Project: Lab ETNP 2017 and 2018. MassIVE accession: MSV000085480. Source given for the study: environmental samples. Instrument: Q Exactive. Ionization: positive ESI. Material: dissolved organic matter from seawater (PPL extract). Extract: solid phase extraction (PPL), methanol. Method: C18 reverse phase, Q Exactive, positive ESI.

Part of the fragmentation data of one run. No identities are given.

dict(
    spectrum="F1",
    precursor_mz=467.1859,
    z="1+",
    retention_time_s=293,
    x=[93.0699, 95.0494, 107.0855, 109.0647, 119.0856, 133.1010, 157.1012, 227.1074, 255.1022, 297.1124, 329.1380, 339.1596, 389.1581, 435.1614],
    RelativeIntensity=[84, 81, 91, 95, 80, 86, 86, 96, 88, 92, 100, 82, 95, 87]
)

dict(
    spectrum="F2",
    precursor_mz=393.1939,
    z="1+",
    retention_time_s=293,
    x=[157.1011, 227.1072, 241.1227, 255.1381, 273.1136, 283.1315, 297.1470, 301.1421, 315.1574, 333.1317, 333.1693, 343.1525, 375.1809, 393.1907],
    RelativeIntensity=[58, 59, 64, 88, 55, 62, 67, 65, 100, 57, 58, 81, 65, 98]
)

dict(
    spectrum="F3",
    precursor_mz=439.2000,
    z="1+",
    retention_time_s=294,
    x=[213.0916, 227.1085, 241.1234, 269.1172, 273.1125, 283.1335, 287.1280, 301.1438, 311.1277, 329.1383, 343.1544, 361.1650, 389.1623, 439.2018],
    RelativeIntensity=[55, 53, 70, 74, 52, 73, 68, 62, 67, 89, 62, 80, 55, 100]
)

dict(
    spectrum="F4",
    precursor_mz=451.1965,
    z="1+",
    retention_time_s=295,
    x=[109.0648, 173.0962, 239.1069, 253.1235, 271.1331, 295.1331, 313.1436, 327.1222, 341.1388, 359.1496, 373.1644, 401.1563, 419.1716, 451.1995],
    RelativeIntensity=[17, 18, 17, 20, 16, 18, 26, 16, 21, 16, 18, 20, 18, 100]
)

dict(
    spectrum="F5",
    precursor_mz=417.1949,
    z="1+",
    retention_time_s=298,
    x=[93.0699, 95.0492, 105.0697, 119.0857, 157.1006, 165.0912, 173.0958, 187.0753, 201.0910, 241.1229, 339.1595, 385.1690, 399.1799, 417.1905],
    RelativeIntensity=[12, 11, 12, 14, 12, 11, 12, 11, 12, 11, 14, 13, 11, 100]
)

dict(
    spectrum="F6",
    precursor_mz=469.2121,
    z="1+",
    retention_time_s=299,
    x=[107.0857, 109.0648, 147.0806, 157.1014, 167.0705, 201.0912, 215.1070, 239.1070, 253.1228, 257.1192, 271.1334, 299.1273, 313.1443, 391.1765],
    RelativeIntensity=[62, 59, 61, 56, 63, 60, 62, 56, 60, 62, 66, 79, 100, 56]
)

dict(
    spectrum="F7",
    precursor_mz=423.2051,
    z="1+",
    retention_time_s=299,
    x=[243.1021, 253.1236, 257.1176, 271.1313, 285.1107, 285.1465, 299.1264, 299.1621, 313.1416, 327.1574, 331.1522, 345.1682, 373.1623, 391.1304],
    RelativeIntensity=[60, 71, 61, 61, 64, 91, 68, 61, 100, 88, 69, 61, 87, 70]
)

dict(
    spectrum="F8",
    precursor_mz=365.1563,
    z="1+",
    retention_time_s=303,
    x=[171.1167, 199.1114, 217.1223, 227.1072, 241.1224, 245.1171, 259.1325, 273.1125, 287.1277, 287.1638, 305.1379, 333.1331, 347.1854, 365.1573],
    RelativeIntensity=[21, 21, 20, 23, 20, 25, 19, 23, 27, 24, 21, 22, 21, 100]
)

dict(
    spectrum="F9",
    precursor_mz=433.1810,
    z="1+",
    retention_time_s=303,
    x=[109.0648, 119.0850, 133.1016, 173.0964, 199.1117, 253.1239, 295.1342, 309.1509, 323.1649, 355.1551, 383.1458, 401.1569, 415.1683, 433.1869],
    RelativeIntensity=[7, 8, 7, 7, 7, 6, 10, 7, 6, 11, 7, 12, 8, 100]
)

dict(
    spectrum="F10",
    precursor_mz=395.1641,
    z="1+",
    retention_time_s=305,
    x=[215.1071, 229.1221, 243.1019, 243.1380, 257.1173, 271.1329, 285.1123, 285.1486, 289.1434, 303.1229, 317.1380, 317.1753, 335.1489, 395.1683],
    RelativeIntensity=[28, 30, 29, 25, 36, 29, 27, 21, 23, 24, 32, 25, 21, 100]
)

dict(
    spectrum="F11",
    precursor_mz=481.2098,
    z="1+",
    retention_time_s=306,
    x=[95.0492, 107.0856, 109.0649, 135.0804, 151.0754, 157.1010, 173.0962, 189.0912, 283.1328, 329.1381, 371.1492, 385.1633, 431.1703, 481.2063],
    RelativeIntensity=[17, 17, 19, 17, 16, 15, 16, 17, 22, 16, 22, 16, 16, 100]
)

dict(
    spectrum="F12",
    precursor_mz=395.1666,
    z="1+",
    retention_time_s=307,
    x=[215.1072, 229.1223, 239.1076, 243.1017, 243.1383, 257.1175, 285.1122, 285.1484, 299.1642, 303.1230, 317.1382, 317.1745, 363.1415, 395.1684],
    RelativeIntensity=[24, 28, 20, 24, 23, 34, 26, 20, 27, 25, 26, 20, 29, 100]
)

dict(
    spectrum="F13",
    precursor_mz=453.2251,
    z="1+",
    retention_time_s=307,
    x=[173.0956, 211.1124, 213.0913, 255.1385, 283.1336, 297.1487, 301.1438, 315.1227, 315.1588, 343.1545, 361.1672, 375.1839, 403.1783, 421.1400],
    RelativeIntensity=[73, 65, 64, 84, 73, 74, 65, 73, 84, 100, 64, 71, 68, 79]
)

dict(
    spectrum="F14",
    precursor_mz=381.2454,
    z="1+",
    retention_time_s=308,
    x=[81.0700, 93.0699, 95.0855, 105.0699, 107.0856, 121.0647, 121.1011, 133.1011, 177.1272, 229.1223, 243.1382, 271.1325, 303.1586, 381.2458],
    RelativeIntensity=[15, 19, 13, 13, 10, 11, 12, 11, 16, 10, 10, 11, 11, 100]
)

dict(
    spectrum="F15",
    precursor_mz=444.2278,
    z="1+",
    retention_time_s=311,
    x=[229.1224, 257.1174, 275.1281, 285.1122, 289.1431, 299.1282, 317.1381, 335.1486, 345.1332, 349.1646, 367.1790, 377.1590, 395.1745, 409.1848],
    RelativeIntensity=[52, 62, 59, 55, 57, 57, 100, 75, 65, 83, 52, 80, 84, 55]
)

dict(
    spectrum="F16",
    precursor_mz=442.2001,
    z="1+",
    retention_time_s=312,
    x=[227.1078, 287.1282, 315.1228, 315.1591, 329.1754, 333.1334, 347.1491, 347.1859, 361.1269, 365.1591, 375.1382, 375.1852, 393.1512, 407.2147],
    RelativeIntensity=[48, 54, 59, 50, 62, 68, 73, 49, 50, 56, 65, 69, 100, 61]
)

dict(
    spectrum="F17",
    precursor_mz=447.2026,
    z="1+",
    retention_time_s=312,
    x=[83.0494, 107.0857, 109.0649, 121.1016, 133.0648, 133.1017, 157.1021, 161.0968, 281.1539, 309.1486, 369.1696, 397.1631, 415.1764, 429.1836],
    RelativeIntensity=[60, 65, 63, 58, 100, 57, 58, 58, 57, 75, 68, 57, 66, 59]
)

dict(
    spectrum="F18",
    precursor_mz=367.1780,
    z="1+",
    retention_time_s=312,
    x=[173.0960, 187.1119, 201.0909, 215.1066, 229.1222, 243.1381, 247.1321, 257.1171, 271.1332, 275.1281, 289.1433, 307.1542, 317.1383, 335.1489],
    RelativeIntensity=[66, 83, 52, 90, 100, 71, 73, 70, 56, 94, 87, 61, 70, 69]
)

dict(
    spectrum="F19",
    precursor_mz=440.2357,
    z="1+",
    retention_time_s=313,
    x=[184.0734, 267.1400, 285.1485, 313.1436, 317.1389, 327.1592, 331.1543, 345.1701, 363.1819, 373.1647, 387.1771, 391.1783, 405.1924, 423.2092],
    RelativeIntensity=[50, 44, 65, 73, 39, 70, 51, 95, 46, 94, 41, 100, 97, 57]
)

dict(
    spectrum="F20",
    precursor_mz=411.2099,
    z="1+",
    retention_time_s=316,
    x=[173.0963, 227.1072, 241.1226, 255.1380, 259.1320, 273.1474, 283.1330, 287.1283, 301.1437, 315.1592, 319.1543, 329.1383, 333.1705, 361.1651],
    RelativeIntensity=[59, 66, 72, 69, 59, 75, 68, 61, 100, 68, 61, 66, 79, 64]
)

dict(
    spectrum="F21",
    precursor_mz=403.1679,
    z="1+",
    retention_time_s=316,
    x=[93.0699, 107.0856, 109.0649, 119.0857, 171.1170, 199.1121, 311.1648, 325.1434, 325.1806, 343.1542, 353.1750, 371.1491, 385.2030, 403.1733],
    RelativeIntensity=[9, 13, 9, 10, 10, 9, 11, 11, 9, 13, 9, 11, 11, 100]
)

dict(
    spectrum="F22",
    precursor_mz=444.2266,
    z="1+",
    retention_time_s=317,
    x=[229.1225, 257.1173, 271.1327, 275.1277, 285.1122, 289.1434, 299.1282, 303.1224, 317.1381, 335.1491, 349.1648, 363.1432, 377.1590, 395.1713],
    RelativeIntensity=[46, 47, 47, 51, 59, 48, 59, 69, 81, 69, 72, 52, 89, 100]
)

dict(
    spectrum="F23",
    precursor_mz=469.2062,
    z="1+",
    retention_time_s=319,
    x=[93.0700, 95.0494, 105.0700, 107.0854, 109.0646, 119.0855, 123.0806, 135.0803, 173.0964, 187.1122, 257.1166, 271.1333, 299.1278, 359.1483],
    RelativeIntensity=[74, 79, 69, 100, 95, 83, 79, 78, 71, 73, 70, 82, 84, 70]
)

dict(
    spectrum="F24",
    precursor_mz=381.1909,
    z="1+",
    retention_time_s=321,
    x=[187.1119, 201.0908, 211.1124, 215.1067, 229.1223, 243.1382, 257.1541, 271.1332, 285.1487, 289.1434, 303.1590, 331.1540, 349.1640, 381.1873],
    RelativeIntensity=[20, 23, 21, 24, 30, 29, 20, 28, 23, 27, 31, 28, 25, 100]
)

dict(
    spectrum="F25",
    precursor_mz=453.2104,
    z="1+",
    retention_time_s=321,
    x=[109.0648, 119.0855, 121.1009, 184.0728, 187.1113, 213.1278, 241.1229, 255.1391, 269.1174, 283.1329, 315.1593, 343.1543, 361.1662, 453.2166],
    RelativeIntensity=[32, 34, 30, 33, 30, 29, 33, 30, 39, 40, 39, 36, 29, 100]
)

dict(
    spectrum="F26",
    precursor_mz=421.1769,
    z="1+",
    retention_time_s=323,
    x=[107.0855, 119.0852, 157.1010, 223.1130, 227.1078, 241.1230, 283.1332, 283.1691, 297.1486, 311.1645, 315.1591, 329.1382, 343.1549, 389.1539],
    RelativeIntensity=[73, 75, 73, 74, 75, 92, 100, 85, 81, 82, 76, 73, 80, 78]
)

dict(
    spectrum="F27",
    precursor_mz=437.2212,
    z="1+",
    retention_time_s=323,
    x=[105.0699, 107.0855, 109.0648, 157.1008, 173.0962, 185.0961, 285.1487, 299.1279, 299.1643, 327.1594, 345.1700, 359.1854, 387.1829, 437.2242],
    RelativeIntensity=[43, 51, 47, 41, 43, 41, 46, 52, 48, 58, 45, 50, 41, 100]
)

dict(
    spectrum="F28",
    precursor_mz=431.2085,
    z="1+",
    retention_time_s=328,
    x=[93.0699, 105.0700, 107.0855, 109.0648, 119.0858, 133.0648, 133.1012, 135.0806, 145.1013, 161.0962, 187.1115, 226.2170, 399.1791, 431.2146],
    RelativeIntensity=[11, 11, 11, 11, 12, 14, 13, 11, 12, 12, 11, 11, 13, 100]
)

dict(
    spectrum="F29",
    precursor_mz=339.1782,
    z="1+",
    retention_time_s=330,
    x=[119.0855, 159.1170, 173.0960, 173.1325, 187.1118, 201.1277, 219.1378, 229.1223, 247.1325, 261.1489, 289.1439, 307.1543, 324.1514, 339.1751],
    RelativeIntensity=[7, 9, 10, 8, 10, 11, 9, 12, 12, 13, 8, 9, 7, 100]
)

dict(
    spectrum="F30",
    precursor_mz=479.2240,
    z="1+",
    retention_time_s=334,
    x=[93.0699, 95.0489, 95.0855, 107.0857, 109.0647, 109.1012, 119.0857, 121.1015, 133.1012, 135.0806, 145.1015, 159.1168, 369.1694, 479.2286],
    RelativeIntensity=[15, 14, 14, 16, 14, 15, 18, 15, 17, 12, 14, 14, 13, 100]
)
